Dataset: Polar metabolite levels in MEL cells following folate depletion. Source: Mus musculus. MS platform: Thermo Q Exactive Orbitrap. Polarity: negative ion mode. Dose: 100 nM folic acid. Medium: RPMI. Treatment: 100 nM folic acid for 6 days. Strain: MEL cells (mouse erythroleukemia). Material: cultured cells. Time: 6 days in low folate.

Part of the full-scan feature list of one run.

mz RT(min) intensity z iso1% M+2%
500.280 1.86 8.7e4 - - -
212.980 1.86 8.4e4 - - -
313.239 1.86 7.5e4 - - -
295.156 1.86 6.4e4 - - -
207.140 1.86 6.3e4 - - -
236.097 1.86 6.2e4 - - -
630.346 1.86 5.5e4 - - -
225.150 1.86 5.3e4 - - -
315.255 1.86 5.3e4 - - -
241.182 1.86 5.1e4 - - -
220.147 1.86 5.1e4 - - -
341.162 1.86 4.8e4 - - -
465.320 1.86 4.7e4 - - -
457.236 1.86 4.6e4 - - -
335.224 1.86 4.4e4 - - -
478.296 1.88 3.1e5 1 33 -
193.091 1.88 2.7e5 - - -
496.270 1.88 1.8e5 1 29 -
571.292 1.88 1.5e5 - - -
467.280 1.88 1.3e5 - - -
288.128 1.88 1.3e5 - - -
211.135 1.88 1.3e5 - - -
235.171 1.88 8.7e4 - - -
604.328 1.88 8.7e4 - - -
229.055 1.88 8.4e4 - - -
580.328 1.88 8.1e4 - - -
423.290 1.88 8.0e4 - - -
285.208 1.88 7.6e4 - - -
132.930 1.88 7.5e4 - - -
244.138 1.88 7.4e4 - - -
267.161 1.88 6.7e4 - - -
255.124 1.88 6.0e4 - - -
379.250 1.88 5.8e4 - - -
255.161 1.88 5.5e4 - - -
606.344 1.88 5.5e4 - - -
377.235 1.88 5.3e4 - - -
119.035 1.88 4.6e4 - - -
568.365 1.91 1.5e5 - - -
480.312 1.91 1.1e5 - - -
462.300 1.91 8.5e4 - - -
570.381 1.91 6.9e4 - - -
407.222 1.91 5.8e4 - - -
213.150 1.91 5.5e4 - - -
209.155 1.91 4.9e4 - - -
243.197 1.91 4.5e4 - - -
99.020 1.91 4.5e4 - - -
197.155 1.91 4.2e4 - - -
197.119 1.91 4.0e4 - - -
409.238 1.93 2.7e5 1 23 -
436.285 1.93 2.4e5 1 26 -
435.253 1.93 1.7e5 - - -
464.316 1.93 1.7e5 - - -
281.060 1.93 1.4e5 - - -
329.191 1.93 1.3e5 - - -
481.248 1.93 1.3e5 - - -
329.235 1.93 1.1e5 - - -
395.258 1.93 9.7e4 - - -
570.345 1.93 6.9e4 - - -
187.134 1.93 6.4e4 - - -
134.895 1.93 5.4e4 - - -
628.330 1.93 4.7e4 - - -
227.166 1.93 4.3e4 - - -
421.274 1.93 4.1e4 - - -
542.348 1.95 2.9e5 1 30 -
452.280 1.95 2.4e5 1 25 -
253.145 1.95 2.3e5 - - -
554.313 1.95 1.9e5 1 36 -
268.192 1.95 1.3e5 - - -
258.118 1.95 9.5e4 - - -
353.235 1.95 8.7e4 - - -
270.208 1.95 8.4e4 - - -
209.095 1.95 8.0e4 - - -
199.135 1.95 6.9e4 - - -
260.133 1.95 6.4e4 - - -
483.171 1.95 5.8e4 - - -
229.182 1.95 5.6e4 - - -
347.245 1.95 5.0e4 - - -
313.130 1.95 4.9e4 - - -
540.332 1.95 4.8e4 - - -
166.041 1.98 4.6e5 - - -
149.010 1.98 2.0e5 - - -
528.296 1.98 1.9e5 1 31 -
249.033 1.98 1.5e5 - - -
274.125 1.98 1.2e5 - - -
153.093 1.98 7.7e4 - - -
438.301 1.98 6.4e4 - - -
470.256 1.98 5.8e4 - - -
227.130 1.98 5.8e4 - - -
215.166 1.98 5.1e4 - - -
100.041 1.98 5.1e4 - - -
191.108 1.98 4.4e4 - - -
202.091 2.00 3.0e5 - - -
319.214 2.00 1.3e5 - - -
201.023 2.00 8.8e4 - - -
185.075 2.00 7.7e4 - - -
183.140 2.00 7.0e4 - - -
450.264 2.00 5.9e4 - - -
381.205 2.00 4.8e4 - - -
148.026 2.00 4.5e4 - - -
307.156 2.00 4.2e4 - - -
214.182 2.03 1.9e5 - - -
177.093 2.03 1.6e5 - - -
173.119 2.03 1.4e5 - - -
201.114 2.03 1.1e5 - - -
178.067 2.03 1.0e5 - - -
230.997 2.03 8.8e4 - - -
149.098 2.03 8.3e4 - - -
238.109 2.03 7.3e4 - - -
959.027 2.03 4.8e4 - - -
542.312 2.03 4.6e4 - - -
195.067 2.03 3.9e4 - - -
413.241 2.03 3.5e4 - - -
240.161 2.05 3.8e5 1 15 -
232.925 2.05 2.1e5 - - -
199.044 2.05 1.3e5 - - -
169.124 2.05 1.3e5 - - -
248.990 2.05 6.2e4 - - -
127.113 2.05 6.0e4 - - -
138.988 2.05 3.5e4 - - -
283.192 2.07 3.2e5 1 19 -
89.043 2.07 2.7e5 - - -
239.093 2.07 1.6e5 - - -
341.282 2.07 9.8e4 - - -
77.970 2.07 3.8e4 - - -
291.182 2.10 4.7e5 1 15 -
195.103 2.10 2.7e5 - - -
141.093 2.10 2.5e5 - - -
151.113 2.10 2.0e5 - - -
155.108 2.10 1.2e5 - - -
185.119 2.10 1.1e5 - - -
303.139 2.10 1.0e5 - - -
351.035 2.10 7.3e4 - - -
256.102 2.10 7.1e4 - - -
139.077 2.10 5.8e4 - - -
250.146 2.10 2.9e4 - - -
188.076 2.12 1.0e5 - - -
167.108 2.12 7.5e4 - - -
113.061 2.12 7.2e4 - - -
277.156 2.12 6.9e4 - - -
145.124 2.12 6.9e4 - - -
147.085 2.12 5.7e4 - - -
125.061 2.12 4.6e4 - - -
125.900 2.12 4.5e4 - - -
167.072 2.12 4.4e4 - - -
524.245 2.15 1.0e5 - - -
269.177 2.15 8.7e4 - - -
331.141 2.15 8.4e4 - - -
263.635 2.15 7.1e4 - - -
958.525 2.15 6.6e4 - - -
163.077 2.15 5.5e4 - - -
262.627 2.15 5.4e4 - - -
263.129 2.15 5.2e4 - - -
297.171 2.15 3.3e4 - - -
228.161 2.17 3.7e5 - - -
171.103 2.17 3.6e5 - - -
344.037 2.17 2.9e5 - - -
378.243 2.17 2.1e5 1 19 -
243.172 2.17 1.9e5 - - -
215.111 2.17 1.9e5 - - -
285.127 2.17 1.1e5 - - -
152.535 2.17 1.1e5 - - -
114.937 2.17 9.2e4 - - -
481.267 2.17 7.1e4 - - -
213.114 2.17 6.7e4 - - -
229.109 2.17 5.0e4 - - -
281.177 2.17 3.8e4 - - -
257.140 2.17 3.8e4 - - -
223.029 2.17 3.7e4 - - -
273.135 2.17 3.6e4 - - -
243.124 2.17 3.4e4 - - -
255.365 2.17 2.9e4 - - -
111.045 2.19 4.2e5 - - -
157.087 2.19 4.1e5 - - -
216.071 2.19 3.5e5 1 8 -
207.013 2.19 3.4e5 - - -
453.236 2.19 2.6e5 - - -
127.077 2.19 2.3e5 - - -
214.146 2.19 2.1e5 - - -
183.103 2.19 2.0e5 - - -
237.078 2.19 1.8e5 - - -
255.033 2.19 1.7e5 - - -
159.103 2.19 1.4e5 - - -
301.159 2.19 1.3e5 - - -
145.087 2.19 1.3e5 - - -
192.043 2.19 1.2e5 - - -
169.088 2.19 1.1e5 - - -
199.098 2.19 1.0e5 - - -
372.158 2.19 1.0e5 - - -
487.651 2.19 9.8e4 - - -
501.667 2.19 8.2e4 - - -
215.093 2.19 8.0e4 - - -
255.161 2.19 8.0e4 - - -
165.093 2.19 5.6e4 - - -
152.072 2.19 5.4e4 - - -
197.083 2.19 4.9e4 - - -
229.145 2.19 4.8e4 - - -
344.538 2.19 4.8e4 - - -
79.957 2.19 4.1e4 - - -
341.162 2.19 4.0e4 - - -
181.088 2.19 3.7e4 - - -
241.145 2.22 5.0e5 - - -
202.109 2.22 1.6e5 - - -
149.061 2.22 1.5e5 - - -
381.125 2.22 1.4e5 - - -
229.156 2.22 9.3e4 - - -
227.093 2.22 9.0e4 - - -
213.078 2.22 6.8e4 - - -
314.173 2.22 6.0e4 - - -
194.083 2.22 5.0e4 - - -
261.135 2.22 4.3e4 - - -
217.109 2.22 3.1e4 - - -
243.136 2.24 4.0e4 - - -
226.109 2.24 2.9e4 - - -
107.037 2.27 1.5e5 - - -
132.057 2.27 1.1e5 - - -
243.161 2.27 6.3e4 - - -
460.178 2.27 4.5e4 - - -
101.989 2.27 2.6e4 - - -
201.077 2.29 6.3e4 - - -
125.901 2.29 4.7e4 - - -
199.062 2.29 4.2e4 - - -
228.016 2.29 3.4e4 - - -
873.677 2.32 5.3e4 1 54 -
834.591 2.32 2.8e4 - - -
279.125 2.32 2.8e4 - - -
170.102 2.32 2.8e4 - - -
129.039 2.32 2.6e4 - - -
91.178 2.32 2.5e4 - - -
130.059 2.34 2.2e5 1 9 -
193.109 2.34 5.2e4 - - -
105.056 2.34 3.0e4 - - -
834.627 2.34 2.6e4 - - -
741.531 2.34 2.6e4 - - -
144.046 2.34 2.5e4 - - -
197.050 2.34 2.4e4 - - -
93.035 2.37 7.2e4 - - -
146.025 2.37 6.9e4 - - -
146.046 2.41 2.5e4 - - -
203.003 2.44 1.7e5 - - -
199.008 2.44 1.6e5 - - -
213.964 2.44 1.2e5 - - -
120.973 2.44 5.3e4 - - -
154.051 2.44 2.8e4 - - -
166.015 2.46 3.0e4 - - -
172.098 2.49 5.4e4 - - -
143.916 2.49 3.2e4 - - -
145.984 2.49 2.6e4 - - -
114.936 2.51 9.3e4 - - -
179.012 2.51 4.2e4 - - -
225.161 2.51 3.5e4 - - -
164.036 2.51 3.5e4 - - -
168.031 2.51 3.4e4 - - -
214.073 2.51 2.8e4 - - -
482.758 2.51 2.5e4 - - -
149.001 2.54 4.3e5 1 5 -
151.040 2.54 2.5e5 - - -
172.992 2.54 8.9e4 - - -
137.025 2.54 6.5e4 - - -
180.034 2.54 3.2e4 - - -
871.662 2.54 2.8e4 - - -
397.228 2.56 4.1e4 - - -
200.942 2.56 3.1e4 - - -
187.062 2.59 3.9e4 - - -
92.022 2.61 1.4e5 - - -
454.319 2.61 1.0e5 - - -
241.073 2.61 4.7e4 - - -
93.002 2.61 3.3e4 - - -
959.529 2.61 2.9e4 - - -
203.093 2.61 2.6e4 - - -
211.062 2.61 2.5e4 - - -
74.991 2.63 1.1e5 - - -
194.940 2.63 8.1e4 - - -
174.955 2.63 6.1e4 - - -
355.066 2.63 5.2e4 - - -
159.030 2.63 3.3e4 - - -
128.072 2.63 2.7e4 - - -
180.016 2.63 2.5e4 - - -
232.925 2.66 2.8e5 - - -
310.903 2.66 1.1e5 - - -
154.948 2.66 9.8e4 - - -
370.870 2.66 7.8e4 - - -
247.065 2.66 6.5e4 - - -
281.151 2.66 6.5e4 - - -
292.892 2.66 5.7e4 - - -
233.925 2.66 4.7e4 - - -
341.197 2.66 3.2e4 - - -
307.073 2.66 2.3e4 - - -
299.150 2.68 3.2e4 - - -
455.322 2.68 2.7e4 - - -
149.082 2.68 2.3e4 - - -
202.055 2.71 4.9e4 - - -
241.109 2.71 2.8e4 - - -
341.162 2.71 2.7e4 - - -
371.061 2.73 4.6e5 1 24 -
83.014 2.73 3.7e5 - - -
296.083 2.73 5.8e4 - - -
245.104 2.73 3.1e4 - - -
185.046 2.73 3.1e4 - - -
134.048 2.76 4.0e5 1 7 -
160.044 2.76 4.7e4 - - -
204.052 2.76 4.7e4 - - -
220.066 2.76 2.8e4 - - -
181.992 2.78 1.2e5 - - -
192.067 2.78 4.5e4 - - -
206.013 2.78 4.2e4 - - -
126.056 2.81 2.7e4 - - -
109.030 2.81 2.7e4 - - -
150.056 2.81 2.7e4 - - -
116.044 2.81 2.4e4 - - -
871.662 2.81 2.3e4 - - -
72.009 2.83 8.2e4 - - -
289.094 2.83 4.6e4 - - -
144.031 2.85 1.5e5 - - -
233.104 2.85 1.5e5 - - -
356.173 2.85 5.2e4 - - -
137.987 2.85 3.9e4 - - -
255.088 2.85 2.9e4 - - -
228.994 2.85 2.8e4 - - -
239.093 2.85 2.7e4 - - -
115.040 2.88 3.5e5 - - -
226.997 2.88 8.1e4 - - -
309.281 2.88 2.5e4 - - -
141.020 2.93 3.0e4 - - -
188.987 2.95 6.8e4 - - -
310.176 2.95 2.9e4 - - -
125.036 2.98 6.4e4 - - -
125.900 2.98 4.2e4 - - -
133.087 3.00 8.7e4 - - -
154.037 3.00 2.8e4 - - -
108.996 3.03 4.0e4 - - -
172.041 3.03 3.0e4 - - -
268.237 3.03 2.4e4 - - -
190.055 3.05 2.4e5 - - -
152.535 3.05 5.9e4 - - -
178.051 3.05 2.4e4 - - -
170.997 3.07 8.6e4 - - -
273.092 3.07 8.3e4 - - -
158.083 3.07 6.8e4 - - -
243.161 3.07 6.5e4 - - -
460.177 3.07 4.2e4 - - -
257.079 3.07 3.6e4 - - -
272.884 3.07 3.3e4 - - -
157.015 3.07 2.8e4 - - -
261.150 3.07 2.7e4 - - -
194.906 3.10 2.5e5 - - -
448.214 3.10 4.7e4 - - -
195.906 3.10 4.6e4 - - -
85.066 3.10 4.4e4 - - -
98.949 3.10 3.6e4 - - -
206.039 3.10 2.5e4 - - -
146.966 3.12 5.3e4 - - -
223.603 3.12 3.2e4 - - -
235.954 3.12 3.2e4 - - -
95.025 3.12 2.4e4 - - -
105.056 3.15 4.6e4 - - -
316.027 3.15 4.4e4 - - -
252.074 3.15 3.1e4 - - -
161.046 3.17 3.0e5 1 8 -
131.035 3.17 1.1e5 - - -
235.135 3.17 2.5e4 - - -
849.611 3.17 2.4e4 - - -
250.146 3.20 3.6e4 - - -
151.052 3.20 3.2e4 - - -
220.179 3.20 3.0e4 - - -
415.025 3.20 2.7e4 - - -
482.256 3.20 2.6e4 - - -
176.021 3.22 2.3e5 2 27 -
375.032 3.22 1.5e5 1 25 -
186.114 3.22 8.6e4 - - -
317.115 3.22 3.8e4 - - -
127.030 3.25 3.8e5 - - -
205.036 3.25 2.8e5 - - -
232.925 3.25 2.4e5 - - -
164.021 3.25 2.3e4 - - -
146.028 3.27 6.2e4 - - -
215.039 3.27 2.5e4 - - -
736.498 3.27 2.4e4 - - -
176.039 3.29 2.3e5 - - -
257.925 3.29 2.6e4 - - -
130.015 3.32 2.0e5 - - -
220.937 3.32 8.1e4 - - -
244.906 3.32 7.3e4 - - -
154.960 3.32 3.1e4 - - -
241.182 3.32 2.9e4 - - -
116.929 3.34 4.5e5 - - -
82.954 3.34 2.7e4 - - -
142.999 3.34 2.5e4 - - -
959.027 3.34 2.4e4 - - -
96.978 3.37 4.1e5 - - -
257.031 3.37 1.4e5 - - -
174.013 3.37 3.1e4 - - -
201.125 3.39 3.7e4 - - -
127.052 3.39 3.5e4 - - -
82.030 3.39 2.6e4 - - -
160.970 3.42 3.8e4 - - -
874.681 3.42 2.6e4 - - -
392.121 3.44 9.1e4 - - -
189.077 3.44 3.6e4 - - -
162.013 3.44 3.4e4 - - -
124.052 3.44 3.2e4 - - -
